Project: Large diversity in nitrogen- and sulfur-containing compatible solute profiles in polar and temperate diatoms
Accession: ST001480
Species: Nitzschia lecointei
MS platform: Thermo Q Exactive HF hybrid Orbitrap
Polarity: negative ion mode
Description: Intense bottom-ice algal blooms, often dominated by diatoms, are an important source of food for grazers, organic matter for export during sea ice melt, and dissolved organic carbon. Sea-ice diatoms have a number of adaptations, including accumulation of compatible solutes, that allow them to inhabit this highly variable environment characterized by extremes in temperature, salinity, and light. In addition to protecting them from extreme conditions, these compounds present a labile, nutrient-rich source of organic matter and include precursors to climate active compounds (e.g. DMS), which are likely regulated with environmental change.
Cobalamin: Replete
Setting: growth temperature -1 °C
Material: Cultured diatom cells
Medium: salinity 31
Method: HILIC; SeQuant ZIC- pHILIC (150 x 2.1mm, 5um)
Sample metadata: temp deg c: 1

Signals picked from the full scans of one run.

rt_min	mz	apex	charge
1.94	279.160	8.2e5	-
1.94	82.040	8.1e5	-
1.96	333.207	1.1e7	1
2.00	143.107	3.0e6	1
2.00	309.207	1.1e6	-
2.03	60.983	1.0e6	-
2.05	223.134	9.4e5	-
2.05	351.218	8.8e5	1
2.09	80.964	9.0e5	-
2.11	61.987	5.1e6	-
2.13	129.091	1.4e6	1
2.14	60.983	1.2e6	-
2.17	61.001	1.3e6	-
2.17	201.149	1.2e6	-
2.25	106.040	5.3e6	1
2.25	107.035	9.0e5	-
2.25	132.056	7.1e5	-
2.31	115.075	4.9e6	1
2.32	61.987	5.0e6	-
2.32	116.927	2.2e6	-
2.40	106.040	3.6e6	-
2.45	193.087	1.2e6	-
2.49	61.987	5.1e6	-
2.56	124.990	1.7e6	-
2.56	60.983	1.2e6	-
2.56	96.959	1.0e6	-
2.57	101.059	1.1e6	-
2.59	60.967	8.8e5	-
2.60	106.040	3.1e6	-
2.62	101.060	2.5e6	1
2.63	61.001	1.2e6	-
2.65	237.124	8.0e5	-
2.66	121.028	1.2e7	1
2.66	318.102	1.7e6	1
2.68	209.045	2.4e6	1
2.69	248.973	5.9e7	1
2.69	106.040	9.4e6	1
2.69	61.987	8.0e6	-
2.69	91.021	7.7e6	1
2.69	172.061	5.2e6	-
2.69	107.035	4.6e6	-
2.69	121.051	2.6e6	-
2.69	132.056	2.6e6	-
2.69	109.040	2.4e6	-
2.69	82.040	2.3e6	-
2.69	145.051	2.1e6	-
2.69	178.027	1.8e6	-
2.69	357.062	1.2e6	-
2.69	148.051	1.1e6	-
2.69	87.044	1.1e6	-
2.69	645.314	1.0e6	-
2.69	120.056	9.1e5	-
2.69	129.055	8.9e5	-
2.69	74.990	8.8e5	-
2.69	367.213	8.7e5	-
2.69	171.067	8.6e5	-
2.69	133.051	8.6e5	-
2.69	81.045	7.7e5	-
2.69	134.035	7.3e5	-
2.69	365.197	7.1e5	-
2.71	85.028	9.3e5	-
2.80	61.987	5.2e6	-
2.80	116.927	2.0e6	-
2.80	60.983	1.1e6	-
2.83	61.000	1.2e6	-
2.90	106.040	5.2e6	1
2.90	107.035	1.1e6	-
2.90	132.056	7.4e5	-
2.93	60.967	9.0e5	-
2.93	61.017	8.8e5	-
2.94	166.054	1.5e6	-
3.30	60.983	1.1e6	-
3.30	61.001	8.8e5	-
3.30	132.056	8.3e5	-
3.33	106.040	4.7e6	1
3.33	82.040	7.1e5	-
3.34	83.024	1.4e6	-
3.34	107.035	8.9e5	-
3.34	109.040	8.3e5	-
3.34	91.029	7.5e5	-
3.36	116.927	1.3e6	-
3.36	82.953	1.1e6	-
3.54	61.017	7.3e5	-
3.57	62.996	7.1e6	-
3.57	60.983	1.1e6	-
3.67	76.969	7.8e5	-
3.73	60.983	1.2e6	-
3.79	61.001	1.2e6	-
3.84	61.987	1.3e8	-
3.84	209.949	5.6e6	1
3.87	161.913	7.3e5	-
3.88	63.991	1.1e6	-
3.88	60.983	9.9e5	-
3.88	211.946	8.6e5	-
3.88	248.894	8.4e5	-
3.91	146.965	2.0e6	-
3.98	106.040	5.5e6	1
3.98	107.035	8.8e5	-
3.98	132.056	7.5e5	-
4.13	61.000	1.2e6	-
4.16	60.983	1.1e6	-
4.16	60.967	9.5e5	-
4.21	61.001	9.8e5	-
4.22	179.087	3.2e6	-
4.22	107.035	7.2e5	-
4.28	255.233	1.4e6	-
4.39	60.967	9.4e5	-
4.52	60.967	1.0e6	-
4.55	106.040	7.0e6	1
4.55	83.024	1.4e6	-
4.55	109.040	9.8e5	-
4.55	82.040	8.0e5	-
4.56	65.013	1.4e6	-
4.56	107.035	1.2e6	-
4.56	61.002	8.6e5	-
4.56	91.029	8.3e5	-
4.67	60.967	9.0e5	-
4.70	107.035	8.9e5	-
4.76	60.983	1.2e6	-
4.83	61.000	1.3e6	-
4.92	60.967	1.1e6	-
4.95	61.987	6.3e6	-
4.97	83.024	1.7e6	-
4.97	107.035	8.7e5	-
4.97	91.029	7.3e5	-
5.01	60.983	1.1e6	-
5.06	106.040	3.7e6	-
5.18	60.983	1.3e6	-
5.31	106.040	1.2e7	1
5.31	83.024	2.3e6	-
5.31	107.035	2.0e6	-
5.31	109.040	1.6e6	-
5.31	82.040	1.5e6	-
5.31	91.029	1.5e6	-
5.31	132.056	1.1e6	-
5.31	65.013	1.1e6	-
5.31	92.024	9.6e5	-
5.31	145.051	7.7e5	-
5.32	60.983	1.2e6	-
5.40	61.987	5.1e6	-
5.43	107.035	8.4e5	-
5.46	60.983	1.1e6	-
5.46	134.046	8.7e5	-
5.49	164.071	1.1e6	-
5.55	126.997	7.3e5	-
5.61	106.040	4.8e6	-
5.66	61.001	8.0e5	-
5.75	61.000	1.2e6	-
5.75	60.983	8.8e5	-
5.77	61.987	5.0e6	-
5.78	128.034	2.1e6	-
5.91	61.001	9.7e5	-
5.92	61.987	5.2e6	-
5.94	61.017	7.9e5	-
5.95	60.967	1.2e6	-
5.97	60.983	1.1e6	-
6.00	106.040	4.7e6	-
6.01	78.918	2.3e6	-
6.12	78.918	1.0e7	-
6.15	83.024	1.0e6	-
6.22	128.034	4.0e6	1
6.28	60.967	9.3e5	-
6.28	107.035	8.2e5	-
6.29	60.983	1.2e6	-
6.29	61.017	7.2e5	-
6.37	182.824	7.5e5	-
6.42	61.987	3.4e6	-
6.48	61.001	1.1e6	-
6.50	80.916	4.3e7	-
6.50	78.918	3.7e7	-
6.50	178.843	1.5e6	-
6.53	76.969	1.2e6	-
6.53	303.681	9.0e5	-
6.54	301.683	7.1e5	-
6.57	142.916	2.1e6	-
6.62	140.918	2.0e6	-
6.64	60.983	1.1e6	-
6.68	61.987	3.6e6	-
6.68	107.035	1.0e6	-
6.70	61.002	9.2e5	-
6.71	132.056	7.9e5	-
6.74	180.841	1.5e6	-
6.74	60.983	1.1e6	-
6.82	106.040	6.2e6	-
6.82	83.024	2.0e6	-
6.82	109.040	1.3e6	-
6.82	107.035	1.1e6	-
6.82	91.029	1.0e6	-
6.82	82.040	8.1e5	-
6.82	92.024	7.3e5	-
6.84	60.982	1.1e6	-
6.89	61.987	3.0e6	-
6.92	60.984	8.2e5	-
6.95	61.000	1.2e6	-
6.99	61.987	3.3e6	-
7.04	106.040	6.9e6	-
7.04	83.024	1.7e6	-
7.04	107.035	1.4e6	-
7.04	109.040	1.4e6	-
7.04	91.029	1.1e6	-
